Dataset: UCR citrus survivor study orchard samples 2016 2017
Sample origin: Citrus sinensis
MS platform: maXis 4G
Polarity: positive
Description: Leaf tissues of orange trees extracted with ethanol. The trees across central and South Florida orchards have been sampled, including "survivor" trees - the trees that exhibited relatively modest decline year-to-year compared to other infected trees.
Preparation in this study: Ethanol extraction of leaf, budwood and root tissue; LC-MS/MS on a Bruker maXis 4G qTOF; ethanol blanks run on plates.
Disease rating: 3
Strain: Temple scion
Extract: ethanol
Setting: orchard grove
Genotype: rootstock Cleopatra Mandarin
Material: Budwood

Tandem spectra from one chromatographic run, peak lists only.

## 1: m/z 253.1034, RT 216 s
peak_list <- data.frame(m_z = c(99.9868, 121.0580, 123.0392, 137.0559, 164.9839, 179.0726, 203.9139, 216.9381, 235.9384, 253.1037),
  rel = c(6, 9, 10, 24, 8, 14, 7, 10, 7, 100))

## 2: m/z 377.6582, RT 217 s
peak_list <- data.frame(m_z = c(228.0927, 311.1542, 340.6513, 354.1510, 354.6522, 355.6560, 362.6561, 363.6577, 369.1599, 377.6591),
  rel = c(1, 1, 1, 2, 3, 2, 4, 1, 2, 100))

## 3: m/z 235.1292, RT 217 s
peak_list <- data.frame(m_z = c(167.0206, 175.0699, 185.9313, 188.0938, 195.1134, 207.1349, 213.9250, 219.1717, 229.9968, 235.1279),
  rel = c(9, 8, 9, 10, 8, 9, 8, 8, 11, 100))

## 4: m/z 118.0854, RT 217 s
peak_list <- data.frame(m_z = c(116.0710, 118.0851),
  rel = c(9, 100))

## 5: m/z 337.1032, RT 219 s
peak_list <- data.frame(m_z = c(87.0063, 150.0630, 179.0282, 201.0552, 206.0777, 225.0593, 294.9121, 308.8300, 312.9305, 337.1007),
  rel = c(8, 10, 11, 10, 10, 8, 21, 9, 17, 100))

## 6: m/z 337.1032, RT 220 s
peak_list <- data.frame(m_z = c(116.0075, 121.1000, 259.1183, 269.1802, 294.9114, 302.0637, 304.9294, 312.9236, 329.0978, 337.1000),
  rel = c(8, 8, 9, 8, 13, 8, 8, 14, 9, 100))

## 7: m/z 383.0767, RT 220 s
peak_list <- data.frame(m_z = c(105.0320, 105.1396, 176.1566, 177.0512, 184.9998, 190.0328, 226.0506, 287.0730, 325.8166, 327.0411),
  rel = c(100, 13, 13, 12, 12, 13, 13, 13, 13, 14))

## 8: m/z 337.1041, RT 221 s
peak_list <- data.frame(m_z = c(115.0506, 172.0815, 191.0266, 259.0054, 263.8059, 295.0729, 312.9211, 313.0708, 314.9261, 337.1034),
  rel = c(7, 5, 5, 5, 6, 5, 6, 6, 6, 100))

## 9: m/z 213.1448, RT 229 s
peak_list <- data.frame(m_z = c(125.9850, 133.9789, 139.0114, 142.9850, 143.9958, 162.0048, 164.9632, 173.1145, 185.0264, 213.1441),
  rel = c(16, 12, 16, 19, 31, 20, 11, 12, 21, 100))

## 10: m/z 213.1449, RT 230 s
peak_list <- data.frame(m_z = c(133.9780, 142.9888, 143.0225, 143.9978, 162.0080, 172.9640, 182.0328, 184.9752, 189.1022, 213.1444),
  rel = c(7, 19, 11, 18, 20, 7, 7, 8, 11, 100))

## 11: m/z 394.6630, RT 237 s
peak_list <- data.frame(m_z = c(133.0159, 149.0056, 169.1028, 178.9888, 270.1408, 279.1449, 301.1121, 322.1392, 378.1591, 383.1512),
  rel = c(18, 13, 18, 14, 20, 100, 18, 36, 15, 39))

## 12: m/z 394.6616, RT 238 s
peak_list <- data.frame(m_z = c(119.0847, 185.1302, 197.1396, 249.1140, 279.1412, 322.1445, 325.1101, 331.1544, 380.1644, 383.1627),
  rel = c(14, 18, 13, 20, 100, 22, 18, 14, 14, 14))

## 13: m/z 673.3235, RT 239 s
peak_list <- data.frame(m_z = c(177.0505, 245.1489, 325.2153, 405.2382, 406.2458, 465.3003, 466.3033, 533.2375, 534.2477, 569.3143),
  rel = c(34, 22, 68, 30, 23, 51, 35, 100, 23, 28))

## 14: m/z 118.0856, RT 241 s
peak_list <- data.frame(m_z = c(105.5368, 118.0849),
  rel = c(28, 100))

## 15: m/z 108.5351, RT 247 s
peak_list <- data.frame(m_z = c(89.5070, 96.0097, 96.5305, 97.5069, 98.4116, 98.5107, 98.5960, 105.0134),
  rel = c(9, 68, 10, 17, 5, 100, 10, 22))

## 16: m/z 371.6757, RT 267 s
peak_list <- data.frame(m_z = c(207.0366, 252.1246, 276.1392, 281.1265, 285.1421, 314.0753, 327.1595, 349.6631, 362.6675, 371.6758),
  rel = c(4, 3, 3, 3, 4, 3, 3, 13, 5, 100))

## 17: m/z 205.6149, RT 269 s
peak_list <- data.frame(m_z = c(137.0567, 162.0060, 164.0804, 167.0869, 176.0977, 181.1116, 185.0998, 193.0504, 194.1074, 203.1130),
  rel = c(11, 13, 18, 15, 19, 13, 61, 11, 100, 70))

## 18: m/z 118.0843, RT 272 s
peak_list <- data.frame(m_z = c(103.5290, 115.5021, 118.0857),
  rel = c(6, 7, 100))

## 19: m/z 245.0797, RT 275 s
peak_list <- data.frame(m_z = c(147.0522, 158.7980, 173.0551, 181.9219, 189.0893, 191.0323, 203.0304, 229.0876, 233.0613, 245.0780),
  rel = c(8, 7, 6, 7, 16, 19, 23, 7, 7, 100))

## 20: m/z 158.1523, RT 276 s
peak_list <- data.frame(m_z = c(81.0714, 111.9701, 124.9712, 124.9987, 133.9786, 134.9425, 134.9789, 141.0064, 142.9847, 158.1537),
  rel = c(11, 9, 9, 40, 36, 8, 9, 9, 18, 100))

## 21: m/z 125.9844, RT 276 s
peak_list <- data.frame(m_z = c(84.9583, 85.9611, 100.0223, 102.9686),
  rel = c(100, 12, 14, 18))

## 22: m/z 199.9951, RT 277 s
peak_list <- data.frame(m_z = c(128.0598, 157.0642, 158.0075, 166.0769, 171.0767, 176.0090, 176.9762, 181.1029, 194.9872, 199.9927),
  rel = c(55, 36, 43, 34, 41, 42, 100, 58, 61, 66))

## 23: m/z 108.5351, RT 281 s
peak_list <- data.frame(m_z = c(87.0023, 87.0671, 96.0100, 104.0203),
  rel = c(40, 16, 100, 43))

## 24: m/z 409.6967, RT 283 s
peak_list <- data.frame(m_z = c(130.0639, 170.0571, 331.6658, 345.1692, 360.1783, 374.1793, 395.6964, 396.1958, 400.6909, 409.6970),
  rel = c(10, 1, 1, 1, 2, 1, 2, 1, 1, 100))

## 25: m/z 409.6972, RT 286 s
peak_list <- data.frame(m_z = c(130.0609, 137.0986, 163.1428, 232.9414, 327.8749, 364.8666, 368.8846, 373.6846, 407.0429, 409.6957),
  rel = c(9, 8, 8, 11, 9, 9, 8, 8, 11, 100))

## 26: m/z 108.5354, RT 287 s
peak_list <- data.frame(m_z = c(85.0662, 87.0048, 95.0114, 96.0079, 99.0023),
  rel = c(22, 53, 47, 100, 20))

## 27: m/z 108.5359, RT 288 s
peak_list <- data.frame(m_z = c(86.0099, 87.0022, 90.9467, 96.0086),
  rel = c(58, 100, 56, 85))

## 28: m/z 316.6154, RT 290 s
peak_list <- data.frame(m_z = c(149.0580, 197.0649, 209.0916, 230.0906, 239.0522, 276.9324, 282.0937, 282.2769, 285.0934, 291.1042),
  rel = c(30, 12, 14, 8, 11, 8, 100, 9, 12, 10))

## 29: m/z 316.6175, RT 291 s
peak_list <- data.frame(m_z = c(149.0577, 199.1931, 224.0949, 243.0614, 273.0908, 282.0920, 291.0999, 291.8972, 296.1127, 315.0816),
  rel = c(16, 9, 8, 15, 13, 100, 13, 8, 11, 14))

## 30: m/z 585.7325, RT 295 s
peak_list <- data.frame(m_z = c(130.0639, 400.1490, 402.0930, 436.1371, 478.3468, 485.5397, 514.2231, 549.7380, 577.2405, 585.7348),
  rel = c(16, 5, 4, 6, 5, 4, 6, 5, 6, 100))

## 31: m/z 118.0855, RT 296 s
peak_list <- data.frame(m_z = c(96.5341, 115.5010, 118.0846),
  rel = c(8, 4, 100))

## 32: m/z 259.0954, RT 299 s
peak_list <- data.frame(m_z = c(172.9541, 205.0493, 213.0653, 222.9257, 229.0463, 234.9520, 244.0687, 249.9409, 252.9498, 259.0933),
  rel = c(7, 9, 8, 8, 13, 18, 14, 9, 24, 100))

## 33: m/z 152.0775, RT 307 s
peak_list <- data.frame(m_z = c(108.0332, 110.9773, 117.0375, 123.0410, 124.0521, 127.9892, 129.0623, 132.0283, 141.0675, 150.0748),
  rel = c(46, 43, 33, 52, 33, 35, 100, 36, 42, 38))

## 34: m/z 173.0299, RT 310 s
peak_list <- data.frame(m_z = c(80.9921, 122.0215, 125.9834, 138.0691, 149.0204, 150.0125, 154.0866, 167.0300, 171.0421, 171.0780),
  rel = c(8, 8, 7, 11, 10, 100, 7, 9, 11, 6))

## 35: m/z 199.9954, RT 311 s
peak_list <- data.frame(m_z = c(125.0013, 149.1350, 157.9987, 158.9675, 168.9644, 174.9684, 176.9777, 188.0595, 194.9895, 199.9946),
  rel = c(14, 13, 14, 34, 12, 17, 47, 12, 35, 100))

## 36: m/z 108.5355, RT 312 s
peak_list <- data.frame(m_z = c(86.0050, 87.0044, 90.9478, 96.0087),
  rel = c(30, 85, 22, 100))

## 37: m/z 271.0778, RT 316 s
peak_list <- data.frame(m_z = c(137.1034, 171.9788, 195.0315, 206.0268, 228.0327, 233.0374, 235.0301, 244.0259, 251.0339, 257.0699),
  rel = c(53, 34, 33, 30, 40, 100, 32, 32, 49, 57))

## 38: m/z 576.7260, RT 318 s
peak_list <- data.frame(m_z = c(83.0222, 187.0938, 245.1389, 373.1829, 439.2099, 471.9535, 472.4971, 537.2074, 538.2162, 576.7286),
  rel = c(18, 33, 27, 29, 21, 19, 21, 74, 24, 100))

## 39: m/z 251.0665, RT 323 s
peak_list <- data.frame(m_z = c(87.0307, 160.0029, 168.9216, 184.0753, 186.0890, 200.9443, 209.1126, 234.9419, 248.9418, 251.0681),
  rel = c(3, 3, 4, 3, 3, 3, 4, 3, 3, 100))

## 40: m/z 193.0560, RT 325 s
peak_list <- data.frame(m_z = c(95.0818, 147.0349, 161.0356, 165.0701, 169.0523, 170.0404, 179.0473, 183.0757, 185.1079, 193.0575),
  rel = c(8, 8, 24, 8, 8, 100, 46, 14, 7, 19))

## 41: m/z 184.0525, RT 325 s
peak_list <- data.frame(m_z = c(133.9788, 142.9817, 155.9771, 161.0378, 170.0410, 171.0376, 179.0023, 179.0441, 182.0493, 184.0544),
  rel = c(43, 14, 14, 16, 100, 24, 14, 56, 59, 29))

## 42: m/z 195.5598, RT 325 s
peak_list <- data.frame(m_z = c(120.0223, 155.0831, 161.0364, 170.0405, 174.9675, 179.0440, 182.0546, 188.9744, 192.9856, 193.0583),
  rel = c(5, 9, 5, 100, 8, 59, 15, 9, 5, 80))

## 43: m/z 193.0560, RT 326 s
peak_list <- data.frame(m_z = c(146.9354, 151.1482, 170.0401, 179.0513, 181.0508, 182.0500, 182.0707, 183.0392, 184.0434, 193.0540),
  rel = c(12, 13, 100, 20, 12, 26, 13, 13, 23, 61))

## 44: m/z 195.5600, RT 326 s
peak_list <- data.frame(m_z = c(147.0364, 152.0314, 161.0358, 170.0412, 171.0412, 174.9685, 179.0460, 182.0471, 184.0493, 193.0544),
  rel = c(10, 27, 62, 100, 9, 9, 37, 18, 10, 31))

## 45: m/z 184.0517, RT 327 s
peak_list <- data.frame(m_z = c(113.9595, 133.9830, 159.9677, 161.0353, 170.0404, 171.0390, 173.0455, 179.0445, 182.0477, 184.0531),
  rel = c(8, 12, 14, 80, 100, 7, 7, 46, 16, 19))

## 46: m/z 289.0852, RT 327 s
peak_list <- data.frame(m_z = c(155.0854, 170.0417, 229.0831, 248.0561, 251.0712, 257.0632, 266.0707, 275.0752, 276.0736, 285.0421),
  rel = c(11, 8, 27, 8, 15, 15, 77, 100, 10, 10))

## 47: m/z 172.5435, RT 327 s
peak_list <- data.frame(m_z = c(122.0175, 131.9996, 142.0285, 149.9748, 150.0124, 157.0716, 159.0262, 161.0357, 169.9972, 170.0410),
  rel = c(23, 44, 23, 17, 89, 23, 20, 74, 24, 100))

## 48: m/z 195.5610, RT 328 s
peak_list <- data.frame(m_z = c(133.0401, 143.0296, 152.0285, 155.0861, 161.0358, 170.0400, 173.0454, 179.0472, 184.0501, 193.0570),
  rel = c(6, 9, 27, 6, 96, 100, 9, 54, 15, 37))

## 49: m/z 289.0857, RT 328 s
peak_list <- data.frame(m_z = c(211.0763, 229.0838, 248.0590, 251.0617, 257.0647, 266.0698, 267.0760, 275.0738, 276.0742, 287.0790),
  rel = c(10, 15, 11, 9, 23, 89, 6, 100, 8, 7))

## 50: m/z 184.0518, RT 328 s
peak_list <- data.frame(m_z = c(143.0213, 152.0293, 153.0691, 159.9722, 161.0341, 162.0398, 170.0413, 179.0452, 182.0474, 184.0523),
  rel = c(12, 17, 12, 17, 98, 16, 100, 41, 23, 20))

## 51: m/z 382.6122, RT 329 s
peak_list <- data.frame(m_z = c(211.0729, 229.0845, 257.0660, 266.0697, 275.0729, 303.0554, 362.0986, 371.1036, 372.0997, 380.1065),
  rel = c(9, 18, 25, 72, 33, 11, 10, 100, 12, 27))

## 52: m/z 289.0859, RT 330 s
peak_list <- data.frame(m_z = c(175.0379, 187.0393, 211.0701, 229.0821, 248.0542, 251.0686, 257.0650, 266.0703, 275.0739, 278.0786),
  rel = c(6, 8, 10, 18, 6, 19, 28, 59, 100, 6))

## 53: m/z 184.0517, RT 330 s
peak_list <- data.frame(m_z = c(133.0366, 138.0333, 140.0298, 141.9603, 143.0258, 152.0267, 161.0350, 170.0405, 179.0455, 182.0493),
  rel = c(9, 8, 8, 8, 8, 20, 100, 84, 38, 18))

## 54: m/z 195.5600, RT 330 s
peak_list <- data.frame(m_z = c(128.0601, 143.0232, 152.0296, 161.0355, 170.0409, 179.0459, 182.0472, 184.0502, 191.0585, 193.0576),
  rel = c(9, 8, 30, 98, 100, 44, 19, 8, 13, 50))

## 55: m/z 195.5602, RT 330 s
peak_list <- data.frame(m_z = c(133.0398, 152.0299, 161.0366, 170.0406, 171.0348, 179.0446, 182.0479, 184.0491, 191.0552, 193.0567),
  rel = c(10, 25, 73, 100, 10, 35, 10, 10, 18, 45))

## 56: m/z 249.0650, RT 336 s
peak_list <- data.frame(m_z = c(170.0107, 187.9980, 188.0287, 189.0287, 196.0040, 219.0381, 223.9581, 228.9175, 229.0230, 238.0604),
  rel = c(34, 36, 36, 41, 58, 35, 39, 49, 100, 100))

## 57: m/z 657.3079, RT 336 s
peak_list <- data.frame(m_z = c(187.0955, 227.0894, 245.1391, 267.1176, 413.1796, 414.1806, 453.2096, 454.1650, 540.3156, 657.3090),
  rel = c(3, 7, 6, 3, 12, 4, 8, 2, 2, 100))

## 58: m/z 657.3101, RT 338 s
peak_list <- data.frame(m_z = c(175.0422, 227.0856, 413.1742, 453.2055, 495.9219, 534.2101, 563.7476, 611.7354, 612.9974, 657.3053),
  rel = c(3, 11, 19, 8, 3, 3, 3, 4, 3, 100))

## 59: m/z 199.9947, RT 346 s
peak_list <- data.frame(m_z = c(106.9905, 140.9604, 141.0898, 157.9975, 176.0149, 176.9758, 179.0232, 185.0442, 194.0544, 199.9913),
  rel = c(19, 22, 19, 27, 38, 32, 24, 100, 33, 85))

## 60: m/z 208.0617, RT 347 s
peak_list <- data.frame(m_z = c(125.9861, 138.9677, 147.0209, 155.0822, 158.0342, 176.0415, 185.0460, 194.0520, 196.0378, 208.0623),
  rel = c(52, 43, 22, 24, 27, 21, 100, 50, 32, 54))
